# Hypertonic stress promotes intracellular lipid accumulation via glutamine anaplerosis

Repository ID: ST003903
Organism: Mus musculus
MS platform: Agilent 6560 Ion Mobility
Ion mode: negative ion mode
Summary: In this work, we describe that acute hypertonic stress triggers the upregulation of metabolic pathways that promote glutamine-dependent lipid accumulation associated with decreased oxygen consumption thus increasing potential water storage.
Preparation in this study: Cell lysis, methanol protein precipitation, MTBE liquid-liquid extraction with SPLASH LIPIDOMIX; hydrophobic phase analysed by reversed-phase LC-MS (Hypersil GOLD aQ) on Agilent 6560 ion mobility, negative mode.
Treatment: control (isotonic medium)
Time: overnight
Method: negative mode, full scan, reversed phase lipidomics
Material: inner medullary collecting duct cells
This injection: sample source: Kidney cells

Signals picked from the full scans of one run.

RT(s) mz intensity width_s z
1011 805.5781 9.2e3 11 -
1011 1369.9148 8.9e3 6 -
1011 1219.0821 7.9e3 26 -
1012 595.0262 1.6e4 444 -
1012 303.0033 1.2e4 118 -
1012 292.9955 1.2e4 36 -
1012 845.8274 9.8e3 7 -
1012 166.9936 9.4e3 25 -
1012 1395.9282 8.4e3 15 -
1012 1343.8994 8.0e3 6 -
1013 645.0218 1.6e4 5 -
1013 715.0392 1.5e4 450 -
1013 741.0411 1.4e4 450 -
1013 264.9908 1.4e4 10 -
1013 241.0054 1.3e4 26 -
1013 861.0521 1.3e4 372 -
1013 895.0543 1.3e4 445 -
1013 853.0514 1.2e4 455 -
1013 1194.9228 1.2e4 158 -
1013 893.0549 1.2e4 450 -
1013 1215.0818 7.6e3 14 -
1014 294.9971 1.5e4 84 -
1014 607.0318 1.5e4 451 -
1014 695.0340 1.4e4 104 -
1014 847.0509 1.3e4 382 -
1014 1033.0635 1.1e4 389 -
1014 214.9955 1.0e4 47 -
1014 1177.0735 8.6e3 31 -
1014 1195.0765 7.8e3 7 -
1015 280.9948 2.0e4 128 -
1015 397.0125 1.6e4 434 -
1015 222.9992 1.1e4 27 -
1015 1396.9322 8.3e3 14 -
1016 811.0480 1.4e4 448 -
1016 283.0036 1.4e4 110 -
1016 633.6522 1.2e4 30 -
1016 925.0577 1.1e4 451 -
1016 265.0077 1.0e4 10 -
1016 259.1183 9.2e3 15 -
1016 1209.0800 8.9e3 15 -
1016 170.9873 7.7e3 27 -
1017 463.0169 1.6e4 444 -
1017 493.0210 1.5e4 445 -
1017 593.0301 1.5e4 447 -
1017 623.0324 1.5e4 447 -
1017 264.9959 1.5e4 18 -
1017 523.0210 1.4e4 448 -
1017 267.0046 1.1e4 13 -
1017 186.9992 1.1e4 64 -
1017 1095.0700 1.0e4 365 -
1017 997.7936 9.9e3 6 -
1017 644.9615 9.3e3 9 -
1018 547.0243 1.8e4 446 -
1018 519.0232 1.7e4 153 -
1018 549.0230 1.5e4 447 -
1018 367.0088 1.4e4 109 -
1018 829.0498 1.3e4 449 -
1018 210.9997 9.5e3 80 -
1018 1165.0728 8.6e3 21 -
1018 1205.0789 8.3e3 38 -
1018 1201.0811 7.6e3 18 -
1019 431.0050 1.7e4 147 -
1019 533.0240 1.5e4 119 -
1019 733.0413 1.4e4 450 -
1019 180.9905 1.4e4 152 -
1019 807.0471 1.4e4 452 -
1019 315.0066 1.3e4 81 -
1019 337.0274 1.2e4 16 -
1019 1139.0741 8.4e3 37 -
1020 336.9996 1.6e4 16 -
1020 245.0011 1.4e4 49 -
1020 699.0385 1.4e4 451 -
1020 783.0455 1.3e4 442 -
1020 959.0597 1.1e4 438 -
1020 859.8429 8.0e3 9 -
1021 1421.9458 2.3e4 18 1
1021 269.0005 2.0e4 442 -
1021 307.0029 2.0e4 446 -
1021 633.0325 1.5e4 450 -
1021 443.0155 1.4e4 159 -
1021 266.9879 1.3e4 8 -
1021 1005.0633 1.0e4 399 -
1021 1131.0724 9.7e3 380 -
1021 1075.0667 9.7e3 391 -
1021 1203.0796 7.9e3 11 -
1022 1447.9616 1.9e4 17 1
1022 381.0006 1.8e4 105 -
1022 375.0053 1.5e4 440 -
1022 917.8875 1.2e4 15 -
1022 232.9848 1.1e4 58 -
1022 214.9950 8.8e3 18 -
1022 1181.0770 8.3e3 30 -
1022 317.1599 8.2e3 14 -
1023 987.0601 1.1e4 400 -
1023 805.5780 8.6e3 6 -
1024 966.7880 1.9e4 8 1
1024 273.0077 1.3e4 19 -
1024 795.0455 1.3e4 453 -
1024 1187.0793 8.8e3 72 -
1024 1195.0790 7.9e3 5 -
1025 230.9876 2.0e4 150 -
1025 765.0440 1.3e4 449 -
1025 767.0454 1.3e4 449 -
1025 869.0524 1.2e4 449 -
1025 234.9997 9.9e3 75 -
1026 241.0057 1.5e4 24 -
1026 725.0401 1.4e4 448 -
1026 942.7131 1.4e4 23 -
1026 228.9908 1.2e4 106 -
1026 1001.0609 1.0e4 438 -
1026 1149.0709 8.4e3 56 -
1027 357.0039 1.9e4 445 -
1027 599.0277 1.4e4 451 -
1027 863.0531 1.3e4 453 -
1027 279.0014 1.2e4 50 -
1028 1179.0744 8.4e3 16 -
1028 373.1861 7.9e3 9 -
1028 1191.0786 7.8e3 21 -
1029 245.0022 1.3e4 5 -
1029 1141.0760 9.0e3 379 -
1029 271.1908 8.5e3 5 -
1030 244.9855 1.9e4 70 -
1030 603.0305 1.4e4 452 -
1031 793.0459 1.3e4 448 -
1031 968.8030 1.3e4 8 -
1031 909.0565 1.2e4 444 -
1031 219.0035 1.1e4 75 -
1031 943.7182 9.2e3 13 -
1032 421.0131 1.6e4 248 -
1032 361.0084 1.6e4 449 -
1032 691.0370 1.4e4 449 -
1032 723.0399 1.4e4 452 -
1032 282.9999 1.4e4 8 -
1032 749.0437 1.3e4 453 -
1032 178.9945 8.6e3 19 -
1033 527.0235 1.5e4 141 -
1033 292.9987 1.4e4 129 -
1033 304.9967 1.4e4 28 -
1033 1374.9411 9.7e3 8 -
1033 1119.0714 9.6e3 383 -
1034 477.0193 1.6e4 445 -
1034 337.0067 1.4e4 24 -
1034 218.9878 1.2e4 68 -
1034 1147.0734 9.8e3 372 -
1034 1155.0768 8.7e3 88 -
1034 1137.0727 8.6e3 54 -
1036 900.7048 2.3e4 29 1
1036 381.0031 1.7e4 100 -
1036 395.0093 1.7e4 446 -
1036 887.7205 1.5e4 27 1
1036 794.9509 1.5e4 144 -
1036 705.0392 1.5e4 451 -
1036 1345.9150 1.5e4 23 -
1036 719.0404 1.4e4 452 -
1036 759.0421 1.4e4 435 -
1036 539.0246 1.3e4 403 -
1036 933.0577 1.2e4 453 -
1036 212.9977 1.1e4 101 -
1036 1077.0680 1.0e4 386 -
1037 417.0128 1.8e4 445 -
1037 873.8619 1.6e4 15 1
1037 621.0333 1.4e4 161 -
1037 573.0276 1.4e4 447 -
1037 929.0572 1.2e4 456 -
1037 252.9906 1.1e4 179 -
1037 1394.9124 9.6e3 18 -
1037 1165.0751 8.0e3 10 -
1038 330.9965 2.0e4 149 -
1038 379.0087 1.6e4 381 -
1038 303.0005 1.2e4 7 -
1038 694.9581 1.2e4 97 -
1038 369.0341 1.1e4 19 -
1038 260.9962 9.9e3 17 -
1038 229.0075 9.4e3 24 -
1039 286.9986 2.0e4 448 -
1039 393.0095 1.4e4 451 -
1039 555.0236 1.4e4 445 -
1039 377.0091 1.4e4 134 -
1039 797.0469 1.4e4 445 -
1039 327.0024 1.3e4 115 -
1039 1346.9203 1.2e4 19 -
1039 271.0032 1.1e4 14 -
1039 644.9617 1.0e4 12 -
1039 1115.0726 1.0e4 381 -
1039 1129.0745 9.2e3 382 -
1039 387.2013 9.0e3 20 -
1040 993.0626 1.1e4 397 -
1040 201.1127 8.9e3 47 -
1040 315.1441 7.8e3 10 -
1040 845.8527 7.7e3 5 -
1041 661.6855 1.7e4 27 1
1042 1025.8221 1.2e4 5 -
1042 355.2842 8.3e3 6 -
1043 761.0431 1.4e4 450 -
1043 313.2376 1.1e4 20 -
1044 259.1181 1.5e4 357 -
1044 369.1929 8.7e3 8 -
1045 1449.9761 2.2e4 33 -
1045 273.1340 1.6e4 460 -
1045 327.2532 8.1e3 6 -
